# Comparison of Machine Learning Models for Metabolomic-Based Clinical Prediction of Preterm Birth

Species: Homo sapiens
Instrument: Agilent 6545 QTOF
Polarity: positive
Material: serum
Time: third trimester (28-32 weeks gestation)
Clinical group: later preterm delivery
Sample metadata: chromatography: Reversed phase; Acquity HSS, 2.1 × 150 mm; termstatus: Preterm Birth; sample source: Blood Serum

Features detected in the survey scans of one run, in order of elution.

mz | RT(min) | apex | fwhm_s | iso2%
114.966 | 0.69 | 3.4e2 | 16 | -
88.953 | 0.70 | 3.2e2 | 16 | -
180.989 | 0.70 | 2.7e2 | 4 | -
188.919 | 0.70 | 3.1e2 | 6 | -
144.992 | 0.70 | 2.5e2 | 2 | -
82.014 | 0.75 | 5.1e2 | 3 | -
92.015 | 0.75 | 3.6e2 | 2 | -
168.025 | 0.75 | 1.2e3 | 3 | -
157.083 | 0.75 | 1.0e3 | 29 | -
161.029 | 0.75 | 3.4e2 | 3 | -
74.032 | 0.76 | 8.1e2 | 3 | -
223.988 | 0.76 | 4.6e2 | 6 | -
149.953 | 0.76 | 4.4e2 | 2 | -
74.531 | 0.76 | 4.4e2 | 4 | -
198.940 | 0.76 | 4.1e2 | 3 | -
126.999 | 0.76 | 1.5e3 | 3 | -
68.982 | 0.76 | 9.8e2 | 3 | -
66.019 | 0.76 | 9.0e2 | 4 | -
255.938 | 0.76 | 3.0e2 | 2 | -
123.092 | 0.77 | 3.1e2 | 2 | -
295.149 | 0.77 | 8.7e2 | 1 | -
116.070 | 0.77 | 5.0e2 | 2 | -
133.097 | 0.77 | 4.4e2 | 1 | -
224.128 | 0.77 | 2.6e2 | 1 | -
220.935 | 0.79 | 9.4e2 | 2 | -
331.146 | 0.79 | 8.2e2 | 3 | -
204.957 | 0.79 | 6.7e2 | 2 | -
304.894 | 0.79 | 5.0e2 | 1 | -
560.185 | 0.79 | 3.3e2 | 2 | -
537.675 | 0.79 | 3.1e2 | 1 | -
64.016 | 0.79 | 3.0e2 | 3 | -
288.921 | 0.79 | 1.1e3 | 2 | -
243.941 | 0.79 | 1.1e3 | 3 | -
272.944 | 0.79 | 7.4e2 | 2 | -
156.077 | 0.79 | 7.0e2 | 4 | -
959.961 | 0.79 | 3.7e2 | 8 | -
356.908 | 0.79 | 3.6e2 | 2 | -
379.915 | 0.79 | 3.2e2 | 2 | -
189.160 | 0.80 | 1.1e3 | 4 | -
169.094 | 0.80 | 7.2e2 | 3 | -
424.895 | 0.80 | 3.8e2 | 2 | -
787.837 | 0.80 | 2.7e2 | 2 | -
608.872 | 0.80 | 6.6e2 | 4 | -
447.902 | 0.80 | 4.0e2 | 2 | -
156.042 | 0.80 | 3.5e2 | 2 | -
651.863 | 0.80 | 2.9e2 | 1 | -
177.061 | 0.80 | 2.8e2 | 2 | -
259.064 | 0.80 | 2.4e2 | 2 | -
540.887 | 0.81 | 4.8e2 | 3 | -
220.086 | 0.81 | 4.7e2 | 2 | -
212.040 | 0.81 | 4.4e2 | 3 | -
515.889 | 0.81 | 3.7e2 | 2 | -
159.968 | 0.81 | 4.3e2 | 4 | -
353.128 | 0.81 | 4.2e2 | 3 | -
472.900 | 0.81 | 3.5e2 | 2 | -
744.844 | 0.82 | 6.4e2 | 4 | -
327.051 | 0.82 | 6.0e2 | 3 | -
287.070 | 0.82 | 5.9e2 | 3 | -
812.830 | 0.82 | 4.8e2 | 3 | -
235.057 | 0.82 | 4.0e2 | 2 | -
179.090 | 0.82 | 2.8e2 | 1 | -
676.857 | 0.83 | 7.4e2 | 4 | -
940.816 | 0.83 | 6.3e2 | 3 | -
948.805 | 0.83 | 4.1e2 | 2 | -
804.842 | 0.84 | 1.2e3 | 3 | -
872.829 | 0.84 | 9.0e2 | 3 | -
355.056 | 0.84 | 5.4e2 | 3 | -
778.834 | 0.84 | 4.9e2 | 3 | -
846.824 | 0.84 | 3.9e2 | 2 | -
669.369 | 0.84 | 3.6e2 | 1 | -
703.362 | 0.84 | 3.5e2 | 2 | -
737.356 | 0.84 | 2.9e2 | 2 | -
736.854 | 0.84 | 1.4e3 | 3 | -
310.912 | 0.84 | 9.5e2 | 4 | -
582.861 | 0.84 | 9.2e2 | 3 | -
600.880 | 0.84 | 9.0e2 | 3 | -
650.847 | 0.84 | 8.0e2 | 3 | -
854.809 | 0.84 | 5.5e2 | 3 | -
710.848 | 0.84 | 5.5e2 | 3 | -
642.860 | 0.84 | 4.5e2 | 3 | -
880.818 | 0.84 | 4.2e2 | 3 | -
364.052 | 0.85 | 1.2e3 | 3 | -
514.873 | 0.85 | 9.1e2 | 3 | -
476.183 | 0.85 | 8.9e2 | 1 | -
718.835 | 0.85 | 8.1e2 | 3 | -
786.822 | 0.85 | 7.3e2 | 3 | -
244.924 | 0.85 | 3.8e2 | 3 | -
990.783 | 0.85 | 3.5e2 | 2 | -
174.938 | 0.85 | 6.6e2 | 5 | -
302.073 | 0.85 | 4.9e2 | 3 | -
620.027 | 0.86 | 9.6e2 | 2 | -
106.951 | 0.86 | 6.9e2 | 4 | -
760.819 | 0.86 | 1.3e3 | 2 | -
828.807 | 0.86 | 9.0e2 | 1 | -
694.830 | 0.86 | 6.2e2 | 1 | -
269.993 | 0.87 | 8.3e2 | 1 | -
422.881 | 0.87 | 7.8e2 | 2 | -
284.909 | 0.87 | 1.1e3 | 2 | -
232.896 | 0.87 | 1.1e3 | 2 | -
164.029 | 0.87 | 9.4e2 | 2 | -
354.893 | 0.87 | 6.9e2 | 2 | -
198.974 | 0.87 | 5.6e2 | 3 | -
474.023 | 0.88 | 9.9e2 | 1 | -
271.039 | 0.88 | 6.8e2 | 1 | -
542.012 | 0.88 | 5.4e2 | 1 | -
393.150 | 0.89 | 1.3e3 | 2 | -
96.922 | 0.89 | 5.7e2 | 4 | -
82.945 | 0.89 | 8.4e2 | 5 | -
254.823 | 0.90 | 1.1e3 | 4 | -
494.841 | 0.90 | 6.6e2 | 3 | -
333.177 | 0.90 | 5.9e2 | 1 | -
316.775 | 0.90 | 4.2e2 | 3 | -
374.733 | 0.90 | 4.6e2 | 3 | -
312.781 | 0.90 | 4.2e2 | 3 | -
320.966 | 0.91 | 9.1e2 | 5 | -
193.154 | 0.91 | 7.8e2 | 2 | -
492.844 | 0.91 | 3.8e2 | 2 | -
198.862 | 0.91 | 9.0e2 | 4 | -
196.865 | 0.91 | 8.8e2 | 4 | -
372.737 | 0.91 | 6.4e2 | 3 | -
314.778 | 0.91 | 6.3e2 | 3 | -
231.145 | 0.91 | 5.3e2 | 6 | -
371.168 | 0.91 | 5.2e2 | 5 | -
389.178 | 0.91 | 5.2e2 | 4 | -
106.086 | 0.91 | 3.5e2 | 2 | -
140.904 | 0.91 | 3.1e2 | 2 | -
156.042 | 0.92 | 1.2e3 | 4 | -
152.022 | 0.92 | 7.4e2 | 5 | -
376.927 | 0.92 | 6.6e2 | 5 | -
249.107 | 0.92 | 4.8e2 | 5 | -
129.102 | 0.92 | 4.3e2 | 4 | -
378.924 | 0.92 | 8.4e2 | 4 | -
398.005 | 0.92 | 7.2e2 | 5 | -
453.966 | 0.92 | 6.0e2 | 5 | -
316.110 | 0.93 | 1.2e3 | 5 | -
263.008 | 0.93 | 5.4e2 | 6 | -
249.156 | 0.93 | 5.1e2 | 5 | -
354.024 | 0.93 | 3.3e2 | 2 | -
380.921 | 0.93 | 2.9e2 | 4 | -
231.043 | 0.94 | 1.2e3 | 3 | -
499.031 | 0.94 | 3.2e2 | 2 | -
150.112 | 0.94 | 2.5e2 | 3 | -
237.051 | 0.94 | 1.3e3 | 3 | -
396.008 | 0.94 | 1.2e3 | 5 | -
154.059 | 0.94 | 1.1e3 | 4 | -
328.128 | 0.94 | 8.7e2 | 3 | -
275.092 | 0.94 | 3.1e2 | 4 | -
304.099 | 0.95 | 6.3e2 | 5 | -
233.080 | 0.95 | 4.6e2 | 2 | -
472.171 | 0.95 | 3.7e2 | 2 | -
365.202 | 0.95 | 3.4e2 | 6 | -
236.055 | 0.95 | 3.2e2 | 3 | -
134.118 | 0.95 | 1.4e3 | 6 | -
300.104 | 0.95 | 7.4e2 | 4 | -
380.124 | 0.95 | 5.4e2 | 3 | -
169.058 | 0.96 | 1.1e3 | 9 | -
100.112 | 0.96 | 7.8e2 | 4 | -
216.975 | 0.96 | 2.9e2 | 4 | -
126.055 | 0.96 | 6.0e2 | 9 | -
331.110 | 0.96 | 5.8e2 | 8 | -
337.170 | 0.96 | 4.7e2 | 6 | -
229.119 | 0.97 | 9.7e2 | 6 | -
159.063 | 0.97 | 7.1e2 | 9 | -
168.077 | 0.97 | 3.6e2 | 3 | -
244.079 | 0.97 | 3.4e2 | 6 | -
446.175 | 0.97 | 1.2e3 | 3 | -
93.055 | 0.97 | 7.1e2 | 7 | -
309.129 | 0.97 | 6.7e2 | 9 | -
226.118 | 0.97 | 3.4e2 | 7 | -
306.152 | 0.98 | 9.4e2 | 3 | -
214.140 | 0.98 | 6.1e2 | 3 | -
182.079 | 0.98 | 6.0e2 | 5 | -
210.074 | 0.98 | 5.8e2 | 6 | -
143.118 | 0.98 | 5.5e2 | 3 | -
365.299 | 0.98 | 4.6e2 | 2 | -
138.091 | 0.98 | 4.5e2 | 3 | -
185.099 | 0.98 | 4.0e2 | 7 | -
249.096 | 0.98 | 3.3e2 | 4 | -
75.044 | 0.98 | 3.2e2 | 3 | -
146.092 | 0.98 | 8.5e2 | 5 | -
90.055 | 0.98 | 8.5e2 | 10 | -
142.048 | 0.98 | 5.7e2 | 6 | -
127.072 | 0.98 | 5.3e2 | 20 | -
180.100 | 0.98 | 5.2e2 | 2 | -
299.195 | 0.98 | 4.4e2 | 4 | -
156.138 | 0.98 | 4.1e2 | 3 | -
217.155 | 0.98 | 2.7e2 | 1 | -
110.071 | 0.98 | 2.2e2 | 2 | -
282.118 | 0.99 | 1.4e3 | 5 | -
203.141 | 0.99 | 1.2e3 | 3 | -
208.095 | 0.99 | 1.0e3 | 4 | -
240.084 | 0.99 | 9.9e2 | 6 | -
218.175 | 0.99 | 9.6e2 | 3 | -
234.170 | 0.99 | 9.5e2 | 3 | -
148.060 | 0.99 | 8.2e2 | 7 | -
152.069 | 0.99 | 8.2e2 | 8 | -
187.110 | 0.99 | 6.3e2 | 6 | -
126.066 | 0.99 | 5.8e2 | 6 | -
215.139 | 0.99 | 5.6e2 | 5 | -
154.085 | 0.99 | 5.2e2 | 4 | -
176.102 | 0.99 | 5.0e2 | 5 | -
178.086 | 0.99 | 5.0e2 | 4 | -
337.147 | 0.99 | 4.6e2 | 3 | -
288.105 | 0.99 | 4.1e2 | 5 | -
162.076 | 0.99 | 3.8e2 | 6 | -
204.159 | 0.99 | 3.7e2 | 3 | -
245.149 | 0.99 | 3.7e2 | 3 | -
108.045 | 0.99 | 3.0e2 | 4 | -
247.032 | 0.99 | 2.6e2 | 1 | -
188.128 | 1.00 | 1.2e3 | 6 | -
194.556 | 1.00 | 1.1e3 | 7 | -
216.098 | 1.00 | 1.1e3 | 8 | -
157.097 | 1.00 | 5.9e2 | 4 | -
232.118 | 1.00 | 5.7e2 | 8 | -
172.133 | 1.00 | 5.2e2 | 5 | -
104.071 | 1.00 | 5.2e2 | 8 | -
289.106 | 1.00 | 4.7e2 | 3 | -
198.112 | 1.00 | 4.3e2 | 4 | -
123.117 | 1.00 | 4.3e2 | 2 | -
270.958 | 1.00 | 4.0e2 | 2 | -
190.143 | 1.00 | 3.9e2 | 4 | -
197.090 | 1.00 | 3.8e2 | 4 | -
231.084 | 1.00 | 9.4e2 | 6 | -
219.084 | 1.00 | 8.1e2 | 6 | -
281.142 | 1.00 | 6.1e2 | 7 | -
204.123 | 1.00 | 5.8e2 | 6 | -
311.195 | 1.00 | 4.5e2 | 3 | -
230.063 | 1.00 | 3.7e2 | 6 | -
159.076 | 1.00 | 2.9e2 | 2 | -
128.071 | 1.01 | 1.2e3 | 9 | -
172.097 | 1.01 | 1.1e3 | 7 | -
247.078 | 1.01 | 7.3e2 | 8 | -
129.066 | 1.01 | 5.0e2 | 10 | -
216.122 | 1.01 | 3.9e2 | 6 | -
246.066 | 1.01 | 3.7e2 | 4 | -
217.068 | 1.01 | 1.1e3 | 9 | -
278.122 | 1.01 | 1.1e3 | 8 | -
234.096 | 1.01 | 5.4e2 | 10 | -
216.159 | 1.01 | 5.1e2 | 5 | -
206.102 | 1.01 | 3.1e2 | 5 | -
190.107 | 1.02 | 1.1e3 | 6 | -
134.027 | 1.02 | 7.4e2 | 7 | -
176.093 | 1.02 | 5.4e2 | 5 | -
241.154 | 1.02 | 4.1e2 | 1 | -
424.080 | 1.02 | 3.4e2 | 7 | -
340.126 | 1.02 | 2.9e2 | 7 | -
192.122 | 1.02 | 2.7e2 | 3 | -
213.123 | 1.02 | 1.3e3 | 4 | -
202.082 | 1.02 | 3.5e2 | 5 | -
96.044 | 1.03 | 2.5e2 | 2 | -
217.119 | 1.03 | 9.6e2 | 8 | -
224.090 | 1.03 | 4.7e2 | 6 | -
123.092 | 1.03 | 4.6e2 | 12 | -
158.093 | 1.03 | 4.2e2 | 5 | -
172.040 | 1.04 | 3.8e2 | 5 | -
234.066 | 1.05 | 5.7e2 | 9 | -
219.102 | 1.05 | 5.5e2 | 9 | -
140.032 | 1.05 | 1.2e3 | 8 | -
102.055 | 1.05 | 6.0e2 | 9 | -
119.016 | 1.05 | 5.6e2 | 9 | -
159.028 | 1.06 | 1.2e3 | 11 | -
194.117 | 1.06 | 5.1e2 | 6 | -
248.080 | 1.06 | 4.6e2 | 7 | -
201.073 | 1.06 | 2.9e2 | 2 | -
167.091 | 1.07 | 1.2e3 | 11 | -
260.028 | 1.07 | 4.5e2 | 8 | -
152.054 | 1.07 | 2.6e2 | 3 | -
133.032 | 1.09 | 1.2e3 | 7 | -
347.041 | 1.09 | 5.6e2 | 9 | -
202.060 | 1.10 | 7.8e2 | 11 | -
223.048 | 1.10 | 1.1e3 | 9 | -
166.978 | 1.10 | 5.4e2 | 10 | -
174.112 | 1.10 | 4.6e2 | 9 | -
224.936 | 1.11 | 6.1e2 | 6 | -
156.537 | 1.11 | 2.9e2 | 3 | -
133.926 | 1.11 | 5.8e2 | 10 | -
90.091 | 1.11 | 4.6e2 | 17 | -
182.951 | 1.12 | 1.0e3 | 10 | -
104.040 | 1.12 | 9.8e2 | 8 | -
220.118 | 1.12 | 7.9e2 | 5 | -
184.949 | 1.12 | 5.0e2 | 10 | -
123.055 | 1.12 | 3.5e2 | 2 | -
95.504 | 1.12 | 3.5e2 | 4 | -
158.049 | 1.13 | 7.7e2 | 4 | -
139.979 | 1.13 | 5.3e2 | 8 | -
120.014 | 1.13 | 5.1e2 | 8 | -
81.010 | 1.13 | 9.9e2 | 7 | -
143.031 | 1.13 | 5.8e2 | 4 | -
112.991 | 1.14 | 1.2e3 | 7 | -
286.043 | 1.14 | 1.1e3 | 7 | -
149.046 | 1.14 | 1.0e3 | 6 | -
98.984 | 1.14 | 5.5e2 | 14 | -
88.018 | 1.14 | 4.2e2 | 4 | -
172.977 | 1.14 | 3.8e2 | 2 | -
311.065 | 1.14 | 3.4e2 | 3 | -
188.000 | 1.14 | 1.2e3 | 7 | -
172.956 | 1.14 | 7.1e2 | 11 | -
169.989 | 1.14 | 3.4e2 | 5 | -
114.025 | 1.15 | 1.1e3 | 7 | -
146.974 | 1.15 | 3.4e2 | 5 | -
313.080 | 1.16 | 1.1e3 | 5 | -
157.083 | 1.16 | 1.1e3 | 7 | -
215.070 | 1.16 | 9.0e2 | 4 | -
251.043 | 1.16 | 3.1e2 | 4 | -
85.498 | 1.16 | 8.1e2 | 7 | -
163.018 | 1.17 | 4.4e2 | 4 | -
306.009 | 1.17 | 3.4e2 | 2 | -
111.968 | 1.17 | 2.9e2 | 4 | -
289.020 | 1.17 | 5.2e2 | 4 | -
132.987 | 1.17 | 4.7e2 | 3 | -
340.127 | 1.17 | 3.3e2 | 3 | -
147.031 | 1.18 | 8.0e2 | 7 | -
191.971 | 1.18 | 7.3e2 | 6 | -
270.057 | 1.18 | 3.0e2 | 3 | -
158.962 | 1.18 | 1.3e3 | 4 | -
137.019 | 1.18 | 8.2e2 | 7 | -
161.029 | 1.18 | 5.1e2 | 6 | -
136.048 | 1.18 | 4.9e2 | 3 | -
248.080 | 1.18 | 4.0e2 | 4 | -
219.098 | 1.18 | 3.8e2 | 2 | -
186.956 | 1.18 | 3.4e2 | 1 | -
132.004 | 1.19 | 1.4e3 | 4 | -
56.999 | 1.19 | 4.4e2 | 4 | -
91.504 | 1.19 | 3.3e2 | 2 | -
104.008 | 1.19 | 3.2e2 | 2 | -
244.994 | 1.19 | 3.1e2 | 6 | -
127.072 | 1.19 | 2.5e2 | 3 | -
162.051 | 1.19 | 6.6e2 | 3 | -
81.521 | 1.19 | 4.9e2 | 5 | -
208.069 | 1.19 | 3.1e2 | 2 | -
214.141 | 1.20 | 1.1e3 | 2 | -
230.064 | 1.20 | 4.3e2 | 2 | -
247.078 | 1.21 | 1.1e3 | 6 | -
219.084 | 1.21 | 8.1e2 | 6 | -
196.042 | 1.21 | 7.6e2 | 2 | -
203.139 | 1.21 | 5.6e2 | 7 | -
111.020 | 1.21 | 4.7e2 | 12 | -
208.094 | 1.21 | 3.3e2 | 3 | -
299.029 | 1.21 | 1.3e3 | 4 | -
145.022 | 1.21 | 6.6e2 | 5 | -
149.011 | 1.21 | 6.3e2 | 3 | -
130.526 | 1.21 | 6.0e2 | 12 | -
205.068 | 1.21 | 6.0e2 | 4 | -
315.001 | 1.21 | 5.8e2 | 5 | -
85.510 | 1.21 | 5.2e2 | 8 | -
391.075 | 1.21 | 4.1e2 | 3 | -
176.549 | 1.21 | 3.3e2 | 4 | -
307.097 | 1.21 | 3.2e2 | 2 | -
389.060 | 1.21 | 2.9e2 | 3 | -
186.112 | 1.22 | 1.2e3 | 4 | -
311.195 | 1.22 | 1.2e3 | 4 | -
184.095 | 1.22 | 1.1e3 | 3 | -
148.097 | 1.22 | 1.0e3 | 4 | -
128.070 | 1.22 | 9.7e2 | 4 | -
186.074 | 1.22 | 9.1e2 | 6 | -
125.071 | 1.22 | 8.5e2 | 4 | -
110.975 | 1.22 | 8.5e2 | 8 | -
124.508 | 1.22 | 8.3e2 | 5 | -
318.079 | 1.22 | 7.1e2 | 4 | -
172.040 | 1.22 | 7.1e2 | 5 | -
240.999 | 1.22 | 6.5e2 | 7 | -
216.122 | 1.22 | 6.3e2 | 4 | -
226.068 | 1.22 | 5.8e2 | 6 | -
233.981 | 1.22 | 5.6e2 | 4 | -
147.077 | 1.22 | 5.5e2 | 4 | -
287.195 | 1.22 | 4.6e2 | 5 | -
189.126 | 1.22 | 4.4e2 | 2 | -
113.033 | 1.22 | 4.1e2 | 4 | -
197.090 | 1.22 | 3.8e2 | 3 | -
230.112 | 1.22 | 3.8e2 | 2 | -
394.072 | 1.22 | 2.9e2 | 3 | -
269.185 | 1.22 | 1.4e3 | 6 | -
217.068 | 1.22 | 1.4e3 | 6 | -
152.032 | 1.22 | 1.4e3 | 3 | -
208.154 | 1.22 | 1.3e3 | 3 | -
204.063 | 1.22 | 1.1e3 | 3 | -
246.206 | 1.22 | 1.1e3 | 3 | -
232.117 | 1.22 | 8.8e2 | 3 | -
153.040 | 1.22 | 8.6e2 | 3 | -
144.102 | 1.22 | 8.4e2 | 4 | -
199.113 | 1.22 | 8.4e2 | 3 | -
258.132 | 1.22 | 8.4e2 | 4 | -
172.132 | 1.22 | 8.0e2 | 3 | -
84.044 | 1.22 | 7.8e2 | 3 | -
154.084 | 1.22 | 7.8e2 | 5 | -
103.994 | 1.22 | 7.3e2 | 4 | -
196.096 | 1.22 | 7.0e2 | 3 | -
328.222 | 1.22 | 6.9e2 | 4 | -
244.122 | 1.22 | 6.8e2 | 3 | -
166.086 | 1.22 | 6.8e2 | 4 | -
299.195 | 1.22 | 6.7e2 | 3 | -
297.013 | 1.22 | 6.2e2 | 3 | -
184.057 | 1.22 | 5.8e2 | 5 | -
149.080 | 1.22 | 5.5e2 | 4 | -
242.100 | 1.22 | 5.4e2 | 6 | -
310.146 | 1.22 | 5.3e2 | 2 | -
227.139 | 1.22 | 5.3e2 | 3 | -
259.128 | 1.22 | 5.1e2 | 3 | -
226.106 | 1.22 | 5.1e2 | 4 | -
174.080 | 1.22 | 4.9e2 | 6 | -
